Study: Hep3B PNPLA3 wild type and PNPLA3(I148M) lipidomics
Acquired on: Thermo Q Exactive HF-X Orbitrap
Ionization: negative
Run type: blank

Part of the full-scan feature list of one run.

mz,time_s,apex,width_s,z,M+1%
278.9216,10,3.7e4,8,-,-
214.8790,13,5.0e4,7,-,-
233.8901,13,3.1e4,8,-,-
280.9194,13,2.7e4,10,-,-
342.0532,14,2.9e4,4,-,-
224.8034,15,6.7e4,8,-,-
226.8009,15,4.8e4,8,-,-
316.9480,16,6.5e4,4,-,-
207.0118,17,7.0e4,4,-,-
206.9213,17,5.7e4,3,-,-
310.9311,17,5.5e4,5,-,-
387.1150,17,4.6e4,4,-,-
275.0388,17,4.4e4,5,-,-
325.9065,17,3.7e4,4,-,-
294.9521,17,2.8e4,7,-,-
302.8275,17,2.7e4,6,-,-
262.9118,17,2.4e4,7,-,-
795.3151,18,5.8e4,4,-,-
260.9164,18,5.0e4,7,-,-
270.0233,18,4.4e4,6,-,-
233.1030,18,2.0e4,8,-,-
587.2555,19,7.1e4,5,-,-
337.0234,19,6.8e4,4,-,-
215.0138,19,3.2e4,6,-,-
319.8894,20,6.8e4,6,-,-
370.1356,20,4.0e4,5,-,-
258.1712,20,2.7e4,5,-,-
304.9141,21,7.2e4,6,-,-
322.8868,21,4.9e4,4,-,-
236.0960,21,3.5e4,4,-,-
279.9038,21,3.1e4,4,-,-
230.9555,21,2.3e4,5,-,-
214.1445,22,3.6e4,5,-,-
303.8984,24,4.2e4,14,-,-
328.8994,24,4.0e4,3,-,-
288.9370,24,3.9e4,25,-,-
257.9084,24,2.7e4,15,-,-
312.1720,25,7.1e4,5,-,-
243.1964,25,7.0e4,5,-,-
257.1758,25,6.3e4,7,-,-
329.2333,25,6.1e4,7,-,-
239.0596,25,5.2e4,9,-,-
257.2122,25,5.0e4,10,-,-
256.9062,25,4.5e4,7,-,-
214.9089,25,4.3e4,10,-,-
227.1651,25,3.9e4,11,-,-
325.1481,25,3.6e4,4,-,-
340.2030,25,2.8e4,5,-,-
327.2540,25,2.5e4,6,-,-
290.8908,26,6.7e4,4,-,-
217.8537,26,6.5e4,4,-,-
344.8259,26,6.5e4,6,-,-
313.2384,26,5.7e4,11,-,-
202.8569,26,5.7e4,5,-,-
302.8304,26,4.8e4,5,-,-
287.2228,26,4.6e4,7,-,-
313.2750,26,4.5e4,5,-,-
283.1917,26,4.5e4,15,-,-
371.1536,26,4.2e4,5,-,-
311.1859,26,4.1e4,5,-,-
425.4000,26,4.0e4,9,-,-
297.2434,26,3.8e4,21,-,-
327.1635,26,3.2e4,5,-,-
255.1601,26,2.9e4,4,-,-
285.2436,26,2.7e4,8,-,-
384.9357,26,2.7e4,4,-,-
215.1649,27,6.7e4,10,-,-
326.1875,27,6.7e4,8,-,-
240.8706,27,6.5e4,7,-,-
397.3686,27,5.8e4,5,-,-
234.8719,27,5.6e4,8,-,-
333.1134,27,5.1e4,4,-,-
285.2073,27,4.8e4,12,-,-
315.2540,27,4.8e4,8,-,-
212.9989,27,4.4e4,7,-,-
265.1480,27,4.4e4,7,-,-
311.2228,27,3.9e4,9,-,-
439.4154,27,3.8e4,5,-,-
299.2228,27,3.6e4,8,-,-
273.2076,27,3.1e4,13,-,-
245.9835,28,7.3e4,18,-,-
246.0927,28,6.4e4,14,-,-
218.9631,28,5.6e4,8,-,-
274.8630,28,5.4e4,7,-,-
299.2590,28,4.9e4,11,-,-
218.8835,28,4.6e4,18,-,-
333.8558,29,6.5e4,7,-,-
268.8602,29,5.8e4,10,-,-
334.8549,29,4.9e4,8,-,-
319.8892,29,4.3e4,12,-,-
220.8709,29,3.6e4,9,-,-
390.8715,30,4.5e4,9,-,-
338.8575,30,4.4e4,8,-,-
241.1806,30,4.2e4,11,-,-
223.8816,30,3.8e4,22,-,-
207.9308,32,5.7e4,16,-,-
310.9309,32,3.0e4,14,-,-
274.0880,33,4.9e4,12,-,-
213.9186,33,2.6e4,5,-,-
235.0847,34,6.7e4,15,-,-
322.8868,34,6.0e4,16,-,-
380.2808,36,7.1e4,6,-,-
218.9760,36,5.0e4,19,-,-
232.0406,36,4.2e4,6,-,-
988.0345,37,6.7e4,12,-,-
229.9368,38,3.4e4,11,-,-
990.0310,39,4.2e4,14,-,-
500.1587,39,2.3e4,6,-,-
531.0052,39,4.0e4,21,-,-
508.9784,42,3.7e4,19,-,-
256.9551,42,3.6e4,18,-,-
249.9701,42,3.4e4,14,-,-
249.0431,42,2.8e4,10,-,-
309.1531,42,2.6e4,8,-,-
250.8470,43,5.4e4,10,-,-
212.9646,43,3.7e4,17,-,-
252.8448,43,2.6e4,6,-,-
246.8522,44,7.1e4,17,-,-
248.9004,44,4.0e4,10,-,-
210.8836,46,3.3e4,18,-,-
275.0763,47,2.7e4,17,-,-
219.9838,47,2.5e4,18,-,-
405.0424,51,2.9e4,6,-,-
213.9104,52,6.4e4,9,-,-
280.8981,52,4.3e4,7,-,-
323.1684,52,3.4e4,7,-,-
221.1543,52,2.6e4,6,-,-
288.1398,53,6.7e4,10,-,-
226.9109,53,5.8e4,6,-,-
316.9477,53,5.6e4,7,-,-
271.2280,53,5.0e4,26,-,-
210.9160,53,4.3e4,6,-,-
279.1637,53,4.1e4,4,-,-
244.9008,53,3.7e4,7,-,-
355.1581,53,3.3e4,7,-,-
274.0880,53,3.1e4,6,-,-
248.9024,54,7.1e4,11,-,-
243.1601,54,6.0e4,9,-,-
285.2437,54,4.7e4,11,-,-
285.2072,54,3.8e4,20,-,-
269.2123,54,3.8e4,16,-,-
243.1236,54,3.6e4,19,-,-
294.9505,54,3.1e4,9,-,-
330.8569,55,7.2e4,8,-,-
286.8654,55,6.8e4,12,-,-
214.8460,55,5.9e4,13,-,-
292.8678,55,5.7e4,13,-,-
215.1286,55,4.1e4,10,-,-
246.8237,55,4.0e4,8,-,-
302.8311,55,3.8e4,10,-,-
215.0921,55,2.4e4,12,-,-
295.2277,55,2.1e4,9,-,-
338.8574,55,6.8e4,8,-,-
235.9308,55,6.4e4,8,-,-
332.8550,55,6.0e4,8,-,-
255.8760,55,4.3e4,10,-,-
315.2540,55,4.1e4,11,-,-
244.8229,55,3.4e4,5,-,-
240.8249,55,3.3e4,6,-,-
301.0998,55,3.2e4,20,-,-
327.1635,55,3.1e4,9,-,-
313.2749,55,2.7e4,17,-,-
218.9629,55,2.7e4,9,-,-
211.8498,56,6.6e4,10,-,-
236.8891,56,5.7e4,10,-,-
232.8914,56,3.9e4,9,-,-
229.1442,56,3.6e4,19,-,-
227.0923,56,3.3e4,20,-,-
243.1964,58,5.8e4,14,-,-
258.8757,58,5.3e4,10,-,-
256.8747,58,4.9e4,14,-,-
257.2121,58,4.2e4,20,-,-
252.8769,58,4.1e4,9,-,-
222.9390,58,2.6e4,8,-,-
260.8777,58,2.3e4,9,-,-
222.8190,58,2.2e4,9,-,-
235.8906,58,6.7e4,9,-,-
331.2240,58,5.5e4,9,-,-
397.3686,58,3.5e4,19,-,-
329.2335,58,3.3e4,25,-,-
218.8829,59,5.5e4,12,-,-
299.2592,59,4.9e4,17,-,-
204.8992,59,4.1e4,9,-,-
203.9004,59,3.5e4,7,-,-
255.1602,59,2.2e4,8,-,-
245.9835,60,4.6e4,11,-,-
311.2228,60,3.2e4,17,-,-
238.8900,61,6.1e4,12,-,-
322.8869,61,3.1e4,16,-,-
212.9987,61,3.1e4,18,-,-
337.1843,61,2.9e4,8,-,-
204.9564,61,2.6e4,15,-,-
272.8989,62,2.4e4,17,-,-
246.8522,63,5.3e4,12,-,-
250.8470,63,4.7e4,8,-,-
309.1533,63,3.7e4,7,-,-
213.9634,63,3.5e4,33,-,-
666.0604,63,2.8e4,14,-,-
304.9141,65,6.3e4,16,-,-
503.0298,65,3.0e4,20,-,-
239.1287,65,2.6e4,10,-,-
423.1638,66,4.4e4,8,-,-
225.8970,67,3.5e4,6,-,-
260.9163,67,2.2e4,29,-,-
310.1770,68,3.7e4,10,-,-
219.9837,68,2.4e4,11,-,-
269.8611,69,3.3e4,35,-,-
207.9308,70,4.5e4,29,-,-
323.1688,70,3.3e4,11,-,-
215.1285,70,2.3e4,18,-,-
226.9655,71,2.0e4,40,-,-
379.1561,72,2.4e4,8,-,-
274.8631,72,2.3e4,14,-,-
240.8706,72,2.2e4,50,-,-
321.2105,74,4.5e4,10,-,-
214.1085,74,4.2e4,13,-,-
270.8601,74,4.1e4,37,-,-
397.2265,75,6.5e4,15,-,-
375.0598,86,2.4e4,77,-,-
221.1544,87,2.0e4,34,-,-
298.1564,89,4.9e4,19,-,-
299.1490,89,2.1e4,11,-,-
249.0472,93,2.6e4,7,-,-
396.8910,93,2.0e4,25,-,-
303.2000,95,7.2e4,21,-,-
341.1957,95,3.6e4,30,-,-
243.1600,96,3.1e4,57,-,-
229.0077,96,2.1e4,15,-,-
341.2063,97,2.0e4,26,-,-
230.9556,99,3.2e4,28,-,-
262.0748,99,2.5e4,50,-,-
415.3180,99,4.6e4,6,-,-
348.8694,99,3.2e4,18,-,-
334.0261,100,2.7e4,26,-,-
248.9969,100,2.1e4,17,-,-
337.2055,101,3.9e4,24,-,-
250.1220,101,3.0e4,28,-,-
247.8321,101,2.2e4,32,-,-
214.1131,102,5.0e4,9,-,-
229.1442,102,2.5e4,46,-,-
346.8717,103,5.5e4,18,-,-
301.0999,103,2.6e4,23,-,-
280.0550,103,2.3e4,38,-,-
299.1491,103,2.0e4,7,-,-
249.9700,104,6.0e4,33,-,-
321.2104,104,3.2e4,26,-,-
248.8972,105,3.3e4,8,-,-
312.9107,105,2.9e4,24,-,-
441.2526,106,4.8e4,10,-,-
294.1816,106,2.8e4,18,-,-
248.9535,106,2.5e4,20,-,-
302.8297,106,2.1e4,34,-,-
358.8988,107,4.5e4,20,-,-
376.0673,107,2.6e4,44,-,-
212.8814,108,4.2e4,75,-,-
485.2789,108,2.3e4,15,-,-
255.8438,108,2.3e4,15,-,-
248.9881,109,6.5e4,30,-,-
249.0480,109,5.2e4,17,-,-
248.9044,109,3.8e4,9,-,-
226.8009,110,7.3e4,44,-,-
249.0441,110,5.3e4,15,-,-
239.0923,111,2.1e4,23,-,-
425.2580,111,2.0e4,19,-,-
247.8096,113,2.3e4,27,-,-
316.7389,113,2.2e4,27,-,-
250.1448,114,2.8e4,16,-,-
285.2435,114,2.2e4,38,-,-
248.9040,115,3.2e4,24,-,-
210.8837,117,6.0e4,111,-,-
228.7984,117,2.2e4,29,-,-
208.9730,117,2.1e4,17,-,-
204.9565,117,2.0e4,12,-,-
249.0457,120,3.5e4,8,-,-
297.2435,132,2.7e4,32,-,-
303.2001,139,3.8e4,17,1,21
214.1232,142,2.5e4,8,-,-
381.2320,144,4.5e4,12,1,22
577.0854,144,2.1e4,18,-,-
239.0596,145,2.7e4,11,-,-
341.1958,149,2.0e4,21,-,-
425.2580,150,2.4e4,15,-,-
214.1223,153,2.1e4,9,-,-
214.1251,154,2.2e4,10,-,-
321.2106,163,3.0e4,10,-,-
473.2827,174,2.2e4,35,-,-
581.1405,211,4.5e4,14,1,46
649.1281,212,5.6e4,15,1,52
239.0597,212,5.3e4,17,-,-
223.0282,212,4.0e4,14,-,-
461.1163,237,2.1e4,15,1,36
507.1218,237,2.0e4,26,1,44
575.1093,238,6.0e4,25,1,42
214.1469,254,2.3e4,32,-,-
214.1517,285,2.2e4,20,-,-
371.1533,293,2.6e4,12,-,-
355.1584,296,5.1e4,12,1,25
673.1509,303,1.9e4,18,-,-
645.1303,306,4.4e4,9,1,54
672.1502,306,3.8e4,14,-,-
239.0596,308,3.6e4,9,-,-
767.1542,308,3.1e4,7,1,63
699.1244,308,2.3e4,13,1,48
297.0474,308,2.0e4,11,-,-
223.0282,309,3.6e4,10,-,-
400.1558,312,4.5e4,12,1,30
348.9542,312,3.2e4,13,-,-
839.6192,312,4.1e4,12,1,68
384.9355,313,7.3e4,12,-,-
371.1533,313,4.2e4,14,1,22
368.9617,314,2.3e4,12,-,-
255.2329,315,5.2e4,12,-,-
861.5935,315,4.9e4,10,1,28
264.9345,315,2.2e4,18,-,-
433.1131,316,2.0e4,10,-,-
445.0848,335,2.2e4,7,-,-
649.1280,336,4.1e4,10,1,59
400.1559,336,3.1e4,18,1,29
758.5880,337,2.0e4,24,-,-
255.2329,338,5.1e4,15,1,19
371.1532,338,4.5e4,22,1,36
401.0827,342,3.0e4,113,-,-
424.3798,342,2.4e4,15,1,41
795.6361,343,2.7e4,18,-,-
214.1644,349,2.6e4,14,-,-
297.0592,354,4.1e4,34,-,-
313.2384,354,4.0e4,8,-,-
212.9990,354,3.4e4,5,-,-
265.1479,354,3.1e4,21,-,-
383.1902,354,2.9e4,4,-,-
381.1739,354,2.6e4,9,-,-
521.0251,354,2.3e4,23,-,-
271.1554,354,2.1e4,5,-,-
235.9322,354,2.0e4,11,-,-
214.1658,358,2.6e4,7,-,-
507.0094,360,2.2e4,69,-,-
764.6073,367,3.1e4,23,-,-
736.5856,371,6.3e4,20,1,72
839.6196,371,5.0e4,26,1,67
269.2124,371,2.2e4,12,-,-
725.1265,371,5.3e4,7,1,59
715.6132,372,4.6e4,18,1,60
742.6325,373,5.9e4,52,1,53
533.0253,373,4.3e4,32,-,-
811.5826,373,4.1e4,23,1,63
341.3062,374,3.4e4,69,-,-
743.5950,375,4.0e4,27,1,63
327.2905,376,2.1e4,38,-,-
492.9909,377,3.6e4,21,-,-
298.1566,377,2.1e4,16,-,-
424.3799,378,2.5e4,11,-,-
214.1659,379,3.8e4,16,-,-
299.2592,379,2.3e4,38,-,-
340.2032,379,2.1e4,37,-,-
413.3639,379,2.1e4,14,-,-
277.1447,379,2.0e4,16,-,-
717.6123,380,2.0e4,15,-,-
673.3222,381,2.1e4,42,-,-
761.6045,393,2.1e4,52,-,-
841.1728,394,5.1e4,8,1,84
297.0471,394,5.0e4,5,-,-
314.0781,394,4.7e4,6,-,-
387.0977,394,3.8e4,8,-,-
861.0527,394,3.7e4,9,1,62
859.0532,394,3.1e4,6,1,87
209.0667,394,3.0e4,5,-,-
315.0755,394,2.7e4,4,-,-
828.0971,394,2.5e4,7,1,74
773.1432,394,2.4e4,6,1,74
214.1694,395,3.8e4,23,-,-
224.0275,395,2.9e4,7,-,-
858.0537,395,2.3e4,9,-,-
225.0249,395,2.0e4,8,-,-
783.1138,402,4.2e4,8,1,70
229.9056,403,3.3e4,41,-,-
1111.0376,406,2.5e4,50,-,-
409.3113,408,4.1e4,52,-,-
980.9726,410,2.1e4,19,-,-
323.1224,410,2.0e4,22,-,-
717.6122,411,2.7e4,15,1,54
212.9646,414,4.2e4,123,-,-
919.0980,414,2.5e4,5,-,-
773.6420,417,3.6e4,41,-,-
766.6212,417,2.0e4,12,-,-
378.9847,419,2.2e4,32,-,-
468.8967,421,2.1e4,18,-,-
744.1410,421,2.1e4,6,-,-
1113.0517,423,2.0e4,8,-,-
857.5728,424,3.3e4,16,1,69
1211.0316,425,2.1e4,14,-,-
213.9823,429,3.0e4,16,-,-
215.1287,429,3.0e4,11,-,-
359.0711,429,2.3e4,14,-,-
423.3847,429,2.2e4,66,-,-
231.9853,429,2.1e4,7,-,-
467.4107,429,2.0e4,48,-,-
715.6135,430,7.0e4,34,-,-
300.9755,430,5.3e4,4,-,-
743.6358,430,4.8e4,23,-,-
744.5988,430,3.7e4,33,-,-
